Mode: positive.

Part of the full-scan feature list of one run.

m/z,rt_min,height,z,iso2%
139.970,0.15,1.5e1,-,-
117.941,0.21,1.3e1,-,-
185.991,0.23,1.7e1,-,-
142.974,0.24,1.8e1,-,-
143.967,0.28,1.6e1,-,-
145.938,0.32,2.2e1,-,-
117.944,0.34,1.4e1,-,-
130.972,0.39,2.4e1,-,-
258.885,0.40,1.0e1,-,-
145.962,0.41,1.6e1,-,-
117.938,0.42,1.7e1,-,-
158.967,0.43,3.6e1,-,-
143.965,0.43,1.7e1,-,-
145.940,0.45,1.7e1,-,-
155.008,0.46,2.9e1,-,-
143.970,0.49,2.2e1,-,-
128.956,0.49,2.2e1,-,-
142.972,0.50,1.6e1,-,-
159.977,0.50,8.1e0,-,-
117.942,0.52,1.6e1,-,-
186.968,0.52,1.4e1,-,-
139.965,0.55,1.0e1,-,-
128.960,0.56,2.8e1,-,-
130.975,0.57,2.1e1,-,-
143.965,0.58,1.7e1,-,-
142.970,0.60,1.9e1,-,-
118.945,0.62,9.1e0,-,-
102.094,0.64,2.4e1,-,-
158.968,0.65,3.9e1,-,-
128.957,0.65,2.0e1,-,-
201.016,0.65,1.2e1,-,-
146.170,0.68,3.2e1,-,-
412.934,0.70,5.7e1,-,-
442.895,0.70,5.1e1,-,-
100.027,0.70,5.0e1,-,-
612.901,0.70,4.8e1,-,-
525.910,0.70,4.8e1,-,-
171.075,0.70,3.9e1,-,-
110.270,0.70,3.2e1,-,-
686.826,0.70,1.0e1,-,-
481.868,0.71,5.7e1,-,-
556.873,0.71,5.5e1,-,-
472.838,0.71,5.4e1,-,-
189.102,0.71,5.1e1,-,-
524.920,0.71,4.9e1,-,-
105.008,0.71,3.2e1,-,-
816.769,0.71,2.6e1,-,-
899.799,0.71,2.4e1,-,-
727.854,0.71,2.3e1,-,-
582.909,0.71,2.1e1,-,-
829.309,0.71,9.1e0,-,-
526.912,0.72,5.5e1,-,-
123.046,0.72,5.3e1,-,-
117.952,0.72,5.0e1,-,-
512.821,0.72,4.5e1,-,-
785.835,0.72,4.1e1,-,-
529.877,0.72,4.1e1,-,-
152.044,0.72,3.0e1,-,-
611.914,0.72,3.0e1,-,-
245.871,0.72,2.6e1,-,-
734.739,0.72,2.4e1,-,-
133.002,0.72,2.4e1,-,-
242.004,0.72,2.1e1,-,-
729.852,0.72,1.9e1,-,-
443.890,0.73,5.0e1,-,-
300.913,0.73,4.9e1,-,-
296.954,0.73,4.2e1,-,-
450.917,0.73,3.0e1,-,-
145.949,0.73,2.6e1,-,-
902.785,0.73,2.2e1,1,-
429.799,0.73,1.9e1,-,-
818.761,0.73,1.7e1,-,-
820.761,0.73,1.2e1,-,-
232.938,0.74,3.1e1,-,-
151.957,0.74,1.9e1,-,-
153.959,0.74,1.1e1,-,-
454.896,0.74,1.7e1,-,-
376.820,0.78,4.8e1,-,-
348.782,0.85,4.8e1,-,-
332.825,0.85,3.3e1,-,-
133.068,0.85,3.3e1,-,-
221.036,0.85,2.3e1,-,-
310.831,0.86,3.6e1,-,-
118.090,0.86,3.5e1,-,-
427.103,0.90,5.0e1,-,-
677.195,0.92,5.1e1,-,-
1189.450,0.92,5.0e1,-,-
115.042,0.92,3.6e1,-,-
619.248,0.92,3.0e1,-,-
175.119,0.92,2.8e1,-,-
1032.316,0.93,5.5e1,-,-
134.052,0.93,5.0e1,-,-
558.093,0.93,3.2e1,-,-
204.097,0.93,3.0e1,-,-
106.054,0.93,2.2e1,-,-
229.164,0.94,5.6e1,-,-
696.238,0.94,5.4e1,-,-
1407.940,0.94,5.2e1,-,-
576.105,0.94,4.2e1,-,-
867.790,0.94,3.9e1,-,-
525.670,0.94,3.1e1,-,-
1552.491,0.94,2.2e1,-,-
1543.380,0.95,5.6e1,-,-
448.175,0.95,4.3e1,-,-
149.072,0.95,2.3e1,-,-
1141.259,0.96,5.0e1,-,-
396.046,0.96,4.5e1,-,-
102.060,0.96,2.4e1,-,-
482.048,0.96,1.6e1,-,-
314.096,0.96,2.5e1,-,-
1231.191,0.96,2.2e1,-,-
138.060,0.96,1.6e1,-,-
862.139,0.96,1.3e1,-,-
210.949,0.97,2.5e1,-,-
227.026,0.97,2.3e1,-,-
104.070,0.98,1.2e1,-,-
565.072,0.99,3.6e1,-,-
554.973,0.99,2.4e1,-,-
899.089,0.99,1.6e1,-,-
463.076,0.99,1.6e1,-,-
774.166,0.99,1.2e1,-,-
995.052,1.00,1.8e1,-,-
553.069,1.01,4.9e1,-,-
897.087,1.01,3.3e1,-,-
837.131,1.02,2.0e1,-,-
775.167,1.02,2.0e1,-,-
494.023,1.02,1.4e1,-,-
499.129,1.04,3.8e1,-,-
861.131,1.04,1.9e1,-,-
276.004,1.05,3.2e1,-,-
874.091,1.05,2.1e1,-,-
577.115,1.05,8.1e0,-,-
739.179,1.06,2.6e1,-,-
305.143,1.06,1.1e1,-,-
384.096,1.07,3.7e1,-,-
106.055,1.07,1.2e1,-,-
544.138,1.07,9.1e0,-,-
233.987,1.07,9.1e0,-,-
495.024,1.07,2.9e1,-,-
382.740,1.07,1.1e1,-,-
448.176,1.08,1.3e1,-,-
143.043,1.09,2.3e1,-,-
116.073,1.09,1.3e1,-,-
487.057,1.09,8.1e0,-,-
189.044,1.10,2.2e1,-,-
133.064,1.10,1.9e1,-,-
102.056,1.10,1.5e1,-,-
368.016,1.11,1.6e1,-,-
440.022,1.12,1.0e1,-,-
210.950,1.13,2.7e1,-,-
247.048,1.14,5.2e1,-,-
165.062,1.14,3.6e1,-,-
147.082,1.14,3.6e1,-,-
321.974,1.14,2.1e1,-,-
134.046,1.14,1.3e1,-,-
205.956,1.15,2.0e1,-,-
123.052,1.16,2.9e1,-,-
134.050,1.17,1.8e1,-,-
115.044,1.18,2.0e1,-,-
118.088,1.18,2.5e1,-,-
143.037,1.18,1.6e1,-,-
150.061,1.19,2.5e1,-,-
139.005,1.19,2.0e1,-,-
558.107,1.19,1.1e1,-,-
174.892,1.19,9.1e0,-,-
495.013,1.20,1.5e1,-,-
476.170,1.20,1.3e1,-,-
230.997,1.21,4.2e1,-,-
129.024,1.21,3.8e1,-,-
325.052,1.22,3.7e1,-,-
517.011,1.22,1.7e1,-,-
524.196,1.22,1.2e1,-,-
145.057,1.23,1.6e1,-,-
157.020,1.24,3.3e1,-,-
453.026,1.24,1.1e1,-,-
268.948,1.24,1.0e1,-,-
490.191,1.26,1.4e1,-,-
113.967,1.27,2.0e1,-,-
130.972,1.27,8.1e0,-,-
335.051,1.28,1.2e1,-,-
476.170,1.28,9.1e0,-,-
365.113,1.29,4.1e1,-,-
276.005,1.29,2.4e1,-,-
245.117,1.29,1.3e1,-,-
215.012,1.29,1.0e1,-,-
543.122,1.30,4.5e1,-,-
247.054,1.30,2.8e1,-,-
174.081,1.30,2.6e1,-,-
128.074,1.30,1.2e1,-,-
145.053,1.31,1.4e1,-,-
460.212,1.32,4.1e1,-,-
116.079,1.32,1.0e1,-,-
136.066,1.33,4.3e1,-,-
338.115,1.33,3.4e1,-,-
386.036,1.33,3.2e1,-,-
189.043,1.33,2.8e1,-,-
113.035,1.33,1.6e1,-,-
157.022,1.34,3.3e1,-,-
147.088,1.34,2.4e1,-,-
175.120,1.34,9.1e0,-,-
490.182,1.34,8.1e0,-,-
440.049,1.34,1.3e1,-,-
230.996,1.36,1.7e1,-,-
264.026,1.36,1.2e1,-,-
123.050,1.37,3.5e1,-,-
104.055,1.38,1.9e1,-,-
158.965,1.38,8.1e0,-,-
141.964,1.39,3.9e1,-,-
102.057,1.39,9.1e0,-,-
147.080,1.40,2.1e1,-,-
182.084,1.40,1.0e1,-,-
207.059,1.41,1.1e1,-,-
123.053,1.42,3.8e1,-,-
104.059,1.42,3.5e1,-,-
134.045,1.42,1.6e1,-,-
128.958,1.42,1.4e1,-,-
147.033,1.42,1.3e1,-,-
127.044,1.44,1.2e1,-,-
134.051,1.45,1.3e1,-,-
308.101,1.46,2.8e1,-,-
113.969,1.46,2.1e1,-,-
128.954,1.47,1.2e1,-,-
157.023,1.48,3.8e1,-,-
405.995,1.49,3.4e1,-,-
123.012,1.49,1.0e1,-,-
113.031,1.50,5.7e1,-,-
462.997,1.50,4.2e1,-,-
485.030,1.50,1.5e1,-,-
450.988,1.51,4.2e1,-,-
222.070,1.51,4.1e1,-,-
449.982,1.51,3.7e1,-,-
189.045,1.51,2.6e1,-,-
452.998,1.51,2.4e1,-,-
107.073,1.51,9.1e0,-,-
111.011,1.51,4.6e1,-,-
440.991,1.51,4.5e1,-,-
247.139,1.51,2.8e1,-,-
426.021,1.51,1.6e1,-,-
203.066,1.51,9.1e0,-,-
147.031,1.52,3.1e1,-,-
589.084,1.52,2.8e1,-,-
409.031,1.52,2.5e1,-,-
230.996,1.53,5.4e1,-,-
215.023,1.53,3.8e1,-,-
189.128,1.53,3.0e1,-,-
451.991,1.53,2.0e1,-,-
187.113,1.53,1.9e1,-,-
392.005,1.53,1.9e1,-,-
102.093,1.53,1.8e1,-,-
111.014,1.54,5.0e1,-,-
406.158,1.54,3.4e1,-,-
201.966,1.54,2.2e1,-,-
426.014,1.54,1.2e1,-,-
291.963,1.55,1.2e1,-,-
143.965,1.56,1.4e1,-,-
130.053,1.56,4.3e1,-,-
337.597,1.56,4.3e1,-,-
277.043,1.56,3.6e1,-,-
568.157,1.56,1.7e1,-,-
201.958,1.56,1.2e1,-,-
189.042,1.57,1.6e1,-,-
128.964,1.58,1.0e1,-,-
228.971,1.59,2.4e1,-,-
188.095,1.59,1.4e1,-,-
127.043,1.61,1.9e1,-,-
124.050,1.61,1.0e1,-,-
246.149,1.62,9.1e0,-,-
157.021,1.63,1.9e1,-,-
256.134,1.63,1.5e1,-,-
102.097,1.64,1.5e1,-,-
116.070,1.64,9.2e0,-,-
170.089,1.65,1.4e1,-,-
211.969,1.66,2.4e1,-,-
524.197,1.67,2.0e1,-,-
130.973,1.67,1.5e1,-,-
130.056,1.67,4.4e1,-,-
129.026,1.67,1.4e1,-,-
121.070,1.67,1.1e1,-,-
102.095,1.69,1.4e1,-,-
128.956,1.70,1.7e1,-,-
155.008,1.70,1.7e1,-,-
143.969,1.74,1.6e1,-,-
121.072,1.77,2.1e1,-,-
190.077,1.81,2.0e1,-,-
130.055,1.82,5.6e1,1,-
645.185,1.82,4.3e1,-,-
696.088,1.82,3.9e1,-,-
172.062,1.82,1.7e1,-,-
257.572,1.82,1.3e1,-,-
143.041,1.82,1.1e1,-,-
189.037,1.82,1.1e1,-,-
116.078,1.83,1.0e1,-,-
479.082,1.84,1.1e1,-,-
124.049,1.84,8.3e0,-,-
102.094,1.85,1.8e1,-,-
104.109,1.85,1.3e1,-,-
524.208,1.88,4.8e1,-,-
119.053,1.88,3.6e1,-,-
666.086,1.88,3.3e1,-,-
189.958,1.88,2.3e1,-,-
594.167,1.88,2.1e1,-,-
217.963,1.88,1.6e1,-,-
241.166,1.89,5.6e1,-,-
166.067,1.89,4.5e1,-,-
538.141,1.89,3.1e1,-,-
219.140,1.89,3.0e1,-,-
205.127,1.89,1.8e1,-,-
409.107,1.89,1.8e1,-,-
275.569,1.89,1.6e1,-,-
471.050,1.89,1.4e1,-,-
145.968,1.89,1.1e1,-,-
199.952,1.89,1.1e1,-,-
124.053,1.89,1.0e1,-,-
270.161,1.89,1.4e1,-,-
298.581,1.89,1.4e1,-,-
189.131,1.90,1.8e1,-,-
102.094,1.91,1.4e1,-,-
229.164,1.93,4.4e1,-,-
170.052,1.93,4.1e1,-,-
233.157,1.93,3.1e1,-,-
115.972,1.94,9.0e0,-,-
284.114,1.96,1.7e1,-,-
449.218,1.96,1.0e1,-,-
307.087,2.00,1.8e1,-,-
130.970,2.00,1.7e1,-,-
237.102,2.00,1.4e1,-,-
702.150,2.01,1.2e1,-,-
185.950,2.01,1.1e1,-,-
233.157,2.02,4.4e1,-,-
276.001,2.02,9.1e0,-,-
158.967,2.04,2.5e1,-,-
474.221,2.05,3.4e1,-,-
370.182,2.05,2.6e1,-,-
116.075,2.05,2.3e1,-,-
241.159,2.07,2.9e1,-,-
239.113,2.09,3.1e1,-,-
261.156,2.10,5.6e1,-,-
229.161,2.10,5.6e1,-,-
241.165,2.10,3.1e1,-,-
128.959,2.10,2.1e1,-,-
347.121,2.11,3.0e1,-,-
121.122,2.11,9.1e0,-,-
155.007,2.13,1.9e1,-,-
153.025,2.13,1.3e1,-,-
316.152,2.13,1.0e1,-,-
422.125,2.15,3.6e1,-,-
464.093,2.16,3.5e1,-,-
203.147,2.16,2.6e1,-,-
123.051,2.16,1.4e1,-,-
478.124,2.16,3.8e1,-,-
127.039,2.16,1.0e1,-,-
151.039,2.16,8.1e0,-,-
114.976,2.17,1.0e1,-,-
568.145,2.19,5.8e1,-,-
570.129,2.19,8.1e0,-,-
130.973,2.20,2.4e1,-,-
111.025,2.21,1.5e1,-,-
201.013,2.21,1.2e1,-,-
179.080,2.22,1.2e1,-,-
166.090,2.22,9.1e0,-,-
150.061,2.23,2.0e1,-,-
464.090,2.25,2.2e1,-,-
553.254,2.26,9.1e0,-,-
121.036,2.27,1.2e1,-,-
284.165,2.27,1.0e1,-,-
193.103,2.27,9.1e0,-,-
182.990,2.27,8.1e0,-,-
166.088,2.28,1.6e1,-,-
268.105,2.28,1.3e1,-,-
538.143,2.30,5.0e1,-,-
347.197,2.30,2.3e1,-,-
109.034,2.31,1.7e1,-,-
383.156,2.31,1.7e1,-,-
374.217,2.31,1.2e1,-,-
206.051,2.31,1.0e1,-,-
286.152,2.32,3.0e1,-,-
405.080,2.33,1.3e1,-,-
271.084,2.37,3.6e1,-,-
139.037,2.37,1.9e1,-,-
162.020,2.37,9.1e0,-,-
215.144,2.38,3.5e1,-,-
179.055,2.38,2.4e1,-,-
114.981,2.38,9.1e0,-,-
318.177,2.39,3.3e1,-,-
111.028,2.39,9.8e0,-,-
321.102,2.41,4.2e1,-,-
102.095,2.41,2.1e1,-,-
250.101,2.42,1.5e1,-,-
336.067,2.42,1.4e1,-,-
328.208,2.43,2.8e1,-,-
169.056,2.44,3.7e1,-,-
185.987,2.44,1.4e1,-,-
143.964,2.44,9.1e0,-,-
114.970,2.44,1.2e1,-,-
187.065,2.45,3.2e1,-,-
155.007,2.45,2.5e1,-,-
186.958,2.45,1.2e1,-,-
158.967,2.46,5.2e1,-,-
201.025,2.46,9.9e0,-,-
130.971,2.48,2.4e1,-,-
